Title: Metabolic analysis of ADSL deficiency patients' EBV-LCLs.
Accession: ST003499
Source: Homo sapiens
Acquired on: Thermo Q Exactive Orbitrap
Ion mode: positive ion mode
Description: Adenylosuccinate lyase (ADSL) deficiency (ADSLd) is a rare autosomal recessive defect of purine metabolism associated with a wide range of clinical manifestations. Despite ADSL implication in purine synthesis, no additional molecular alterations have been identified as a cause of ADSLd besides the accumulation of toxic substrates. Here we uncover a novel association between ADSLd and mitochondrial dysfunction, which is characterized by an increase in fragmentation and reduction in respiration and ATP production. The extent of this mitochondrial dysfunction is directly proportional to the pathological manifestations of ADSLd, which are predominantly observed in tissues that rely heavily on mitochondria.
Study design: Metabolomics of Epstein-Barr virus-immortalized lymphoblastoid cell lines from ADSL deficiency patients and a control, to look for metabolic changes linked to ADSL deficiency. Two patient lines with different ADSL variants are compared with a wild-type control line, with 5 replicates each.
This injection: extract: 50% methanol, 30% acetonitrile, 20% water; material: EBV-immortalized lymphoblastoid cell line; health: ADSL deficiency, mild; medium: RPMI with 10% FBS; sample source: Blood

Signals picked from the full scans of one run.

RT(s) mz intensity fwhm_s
150 370.234 8.1e4 47
151 405.200 6.0e5 29
151 237.196 9.9e4 13
152 434.312 6.7e5 14
152 400.244 6.7e5 34
152 249.135 5.3e5 27
152 394.353 4.8e5 98
152 244.191 4.5e5 9
152 270.181 4.4e5 9
152 461.349 4.3e5 11
152 125.107 4.3e5 15
152 123.092 3.7e5 11
152 215.125 3.7e5 19
152 332.185 3.7e5 161
152 145.986 3.6e5 26
152 208.108 3.4e5 26
152 424.363 3.3e5 32
152 240.171 3.1e5 9
152 151.032 3.0e5 6
152 383.217 3.0e5 27
152 273.167 3.0e5 11
152 354.285 3.0e5 21
152 221.170 3.0e5 6
152 237.911 2.8e5 10
152 191.082 2.8e5 6
152 193.134 2.8e5 16
152 271.166 2.7e5 39
152 205.108 2.7e5 24
152 295.166 2.5e5 19
152 380.337 2.4e5 35
152 335.158 2.3e5 20
152 526.431 2.1e5 87
152 364.342 2.0e5 34
152 229.141 2.0e5 16
152 398.241 1.9e5 7
152 496.421 1.9e5 58
152 780.634 1.7e5 18
152 251.176 1.7e5 14
152 338.161 1.6e5 16
152 182.118 1.5e5 10
152 283.175 1.4e5 14
152 512.416 1.4e5 61
152 273.134 1.4e5 16
152 235.154 1.3e5 84
152 483.409 1.3e5 26
152 250.119 1.2e5 9
152 414.259 1.2e5 14
152 365.207 1.2e5 34
152 211.144 1.1e5 25
152 232.108 8.8e4 19
152 267.159 8.0e4 12
152 159.076 7.6e4 11
154 100.076 7.3e5 91
154 482.324 6.5e5 6
154 151.123 6.2e5 250
154 256.165 6.0e5 7
154 524.371 5.8e5 6
154 313.176 5.7e5 14
154 522.355 5.5e5 6
154 131.118 3.7e5 7
154 466.329 3.6e5 5
154 226.180 3.5e5 9
154 262.144 3.0e5 7
154 272.150 3.0e5 19
154 371.327 2.9e5 5
154 452.394 2.9e5 40
154 337.177 2.8e5 7
154 408.368 2.8e5 55
154 208.119 2.3e5 7
154 212.165 2.1e5 7
154 191.093 2.1e5 18
154 227.175 2.0e5 6
154 254.140 2.0e5 14
154 230.175 1.7e5 10
154 296.150 1.4e5 26
154 209.092 1.3e5 18
154 155.118 1.3e5 14
154 256.154 1.2e5 10
154 282.170 1.2e5 9
154 169.134 1.1e5 23
154 165.102 1.1e5 10
154 195.113 1.1e5 11
154 264.159 1.1e5 92
154 130.123 9.6e4 31
154 298.165 9.2e4 6
154 312.193 8.3e4 20
154 336.193 8.2e4 9
155 122.097 8.2e5 6
155 306.181 7.3e5 5
155 228.123 6.4e5 6
155 198.149 5.8e5 7
155 214.253 5.5e5 4
155 127.087 5.2e5 9
155 216.159 5.1e5 5
155 174.055 4.7e5 5
155 314.181 4.6e5 5
155 280.166 4.3e5 5
155 198.113 4.3e5 6
155 206.140 4.2e5 5
155 173.092 3.8e5 6
